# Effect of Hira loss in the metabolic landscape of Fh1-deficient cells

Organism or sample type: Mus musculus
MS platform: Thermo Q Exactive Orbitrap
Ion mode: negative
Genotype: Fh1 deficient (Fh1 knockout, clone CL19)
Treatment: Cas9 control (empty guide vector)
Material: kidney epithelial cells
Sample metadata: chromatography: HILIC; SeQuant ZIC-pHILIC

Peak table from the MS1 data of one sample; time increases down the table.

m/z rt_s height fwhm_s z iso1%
504.013 720 2.3e5 28 - -
510.861 720 2.2e5 28 - -
406.035 720 2.1e5 25 - -
294.928 720 2.0e5 28 - -
166.975 720 1.1e5 3 - -
224.763 720 9.4e4 39 - -
168.067 720 8.3e4 10 - -
87.009 721 8.6e5 10 - -
357.000 721 4.2e5 22 - -
203.068 721 2.5e5 10 - -
238.977 721 1.9e5 12 - -
326.092 721 1.5e5 8 - -
98.967 721 1.4e5 12 - -
176.928 721 1.4e5 12 - -
274.141 721 1.1e5 7 - -
98.974 722 3.9e5 37 - -
488.879 722 3.1e5 24 - -
167.852 722 1.8e5 296 - -
136.986 722 1.6e5 7 - -
610.801 723 6.4e5 23 - -
178.940 723 2.1e5 23 - -
275.022 723 1.4e5 6 - -
454.977 723 9.1e4 7 - -
152.927 723 8.3e4 41 - -
398.887 723 8.2e4 9 - -
230.992 724 3.4e5 12 - -
266.741 724 2.3e5 156 - -
140.036 724 1.3e5 285 - -
586.855 724 1.1e5 23 - -
261.038 724 1.0e5 16 - -
199.134 724 8.4e4 48 - -
308.058 725 9.6e5 31 1 10
216.929 725 3.5e5 76 - -
176.944 725 1.2e5 23 - -
118.952 727 2.3e5 42 - -
268.740 727 2.1e5 112 - -
534.806 727 1.2e5 16 - -
652.757 727 1.2e5 8 - -
514.825 727 8.8e4 15 - -
505.989 727 8.7e4 23 - -
176.943 727 8.5e4 21 - -
475.990 727 7.2e4 17 - -
196.951 728 3.9e5 28 - -
608.838 728 9.1e4 15 - -
135.945 729 2.5e5 24 - -
142.051 729 1.8e5 374 - -
194.954 729 1.0e5 21 - -
195.951 729 8.7e4 8 - -
137.987 729 8.6e4 7 - -
205.036 729 7.6e4 6 - -
601.990 730 1.4e5 15 - -
198.918 730 1.2e5 24 - -
136.962 730 1.0e5 20 - -
632.783 730 9.9e4 15 - -
84.009 731 9.5e5 177 - -
138.020 731 8.3e5 28 - -
412.883 731 5.3e5 31 - -
101.024 731 3.9e5 286 - -
80.965 731 3.5e5 7 - -
241.012 731 2.7e5 8 - -
409.146 731 7.6e4 14 - -
189.052 732 4.9e5 8 - -
166.975 732 9.1e4 10 - -
264.743 732 7.4e4 49 - -
125.900 734 1.6e5 15 - -
150.980 734 1.5e5 10 - -
306.990 734 1.1e5 10 - -
171.848 734 1.0e5 36 - -
96.977 734 9.3e4 7 - -
287.995 734 8.7e4 6 - -
266.959 735 8.2e5 9 - -
338.989 735 7.9e5 8 1 9
364.945 735 2.9e5 9 - -
309.006 735 2.9e5 10 - -
123.902 736 4.4e5 101 - -
535.039 736 4.2e5 8 1 15
268.917 736 2.4e5 9 - -
200.944 736 8.7e4 19 - -
149.097 737 1.1e5 278 - -
219.164 737 8.2e4 6 - -
387.011 738 1.6e5 10 - -
221.151 738 7.8e4 15 - -
88.004 738 7.7e4 274 - -
135.971 739 1.4e5 165 - -
98.967 739 1.3e5 6 - -
681.024 739 7.6e4 6 - -
271.105 741 6.9e5 8 1 11
80.965 741 3.0e5 6 - -
485.070 741 1.8e5 8 - -
144.054 741 1.4e5 8 - -
583.048 741 1.3e5 8 - -
72.280 741 1.1e5 8 - -
282.021 742 4.4e5 8 2 22
480.983 742 2.3e5 14 1 11
125.900 742 1.6e5 10 - -
311.098 742 8.1e4 7 - -
141.264 743 1.2e5 8 - -
663.026 743 1.2e5 10 - -
403.999 744 1.4e5 8 - -
259.014 744 9.1e4 8 - -
107.934 745 1.3e5 202 - -
194.083 745 1.0e5 114 - -
194.901 746 2.4e5 73 - -
268.998 746 1.2e5 8 - -
176.944 746 7.2e4 14 - -
136.992 747 7.1e5 21 - -
197.895 747 5.4e5 64 - -
370.991 747 1.1e5 8 - -
273.014 749 3.5e5 9 - -
273.004 749 3.1e5 9 - -
80.965 749 3.0e5 8 - -
96.973 749 1.8e5 10 - -
315.051 749 8.6e4 7 - -
184.002 750 2.4e5 12 - -
362.052 751 1.7e5 13 - -
96.977 751 1.2e5 14 - -
140.011 751 8.4e4 33 - -
194.956 751 7.9e4 17 - -
474.814 752 9.8e4 21 - -
425.082 753 5.5e5 9 1 17
169.850 753 2.6e5 374 - -
198.894 753 1.6e5 63 - -
125.900 753 1.3e5 12 - -
534.805 753 1.3e5 34 - -
352.891 753 1.0e5 42 - -
632.783 753 9.4e4 22 - -
461.161 753 8.9e4 21 - -
523.059 753 7.5e4 9 - -
334.880 754 9.3e5 73 - -
288.132 754 5.0e5 9 1 11
319.044 754 2.1e5 10 - -
137.025 754 9.5e4 29 - -
272.001 756 2.4e5 9 - -
96.966 756 1.2e5 8 - -
454.977 758 2.0e5 10 - -
373.101 759 3.0e5 9 - -
96.974 759 1.4e5 7 - -
500.974 759 1.4e5 15 - -
96.977 759 1.2e5 12 - -
103.999 760 5.5e5 225 - -
125.900 760 1.3e5 8 - -
149.009 760 1.0e5 20 - -
118.999 760 7.2e4 14 - -
356.990 761 6.4e5 12 1 7
440.133 761 3.2e5 9 1 21
154.975 761 9.4e4 9 - -
358.949 761 8.3e4 10 - -
117.056 761 7.8e4 112 - -
129.092 763 8.5e5 31 - -
219.563 763 3.6e5 9 2 22
219.165 763 9.6e4 66 - -
145.124 763 9.4e4 281 - -
80.965 764 3.2e5 16 - -
527.958 764 2.5e5 22 - -
282.963 764 2.2e5 9 - -
325.001 764 9.0e4 9 - -
282.954 765 9.9e5 10 1 4
603.967 765 1.7e5 22 - -
394.847 766 1.8e5 43 - -
205.036 766 1.3e5 10 - -
284.912 766 9.2e4 12 - -
171.020 766 7.3e4 65 - -
303.084 767 2.4e5 8 - -
742.070 767 1.1e5 11 - -
185.989 767 7.6e4 10 - -
401.051 768 1.8e5 7 - -
625.949 768 9.0e4 25 - -
532.843 768 7.7e4 25 - -
136.992 770 5.9e5 6 - -
263.476 770 1.1e5 25 - -
158.926 770 1.0e5 19 - -
349.055 770 7.1e4 10 - -
528.960 770 7.0e4 19 - -
125.900 771 1.1e5 7 - -
611.146 774 3.6e5 21 1 28
305.069 774 2.7e5 13 - -
255.913 774 7.3e4 37 - -
136.992 775 6.1e5 14 - -
200.987 775 1.5e5 48 - -
88.988 777 6.0e5 5 - -
178.885 777 5.3e5 63 - -
180.981 777 7.9e4 19 - -
198.899 777 7.6e4 51 - -
218.013 778 3.9e5 8 - -
80.965 778 2.9e5 19 - -
343.068 778 1.6e5 98 - -
333.992 778 1.5e5 9 - -
334.001 778 1.4e5 8 - -
125.900 778 1.1e5 8 - -
192.023 778 1.1e5 38 - -
264.743 778 9.2e4 91 - -
148.992 778 8.5e4 7 - -
270.739 778 7.3e4 119 - -
402.012 779 1.7e5 17 - -
355.983 779 8.2e4 7 - -
289.068 780 2.5e5 8 - -
387.035 780 1.8e5 9 - -
186.965 780 1.6e5 8 - -
387.047 780 7.8e4 6 - -
271.058 780 7.3e4 6 - -
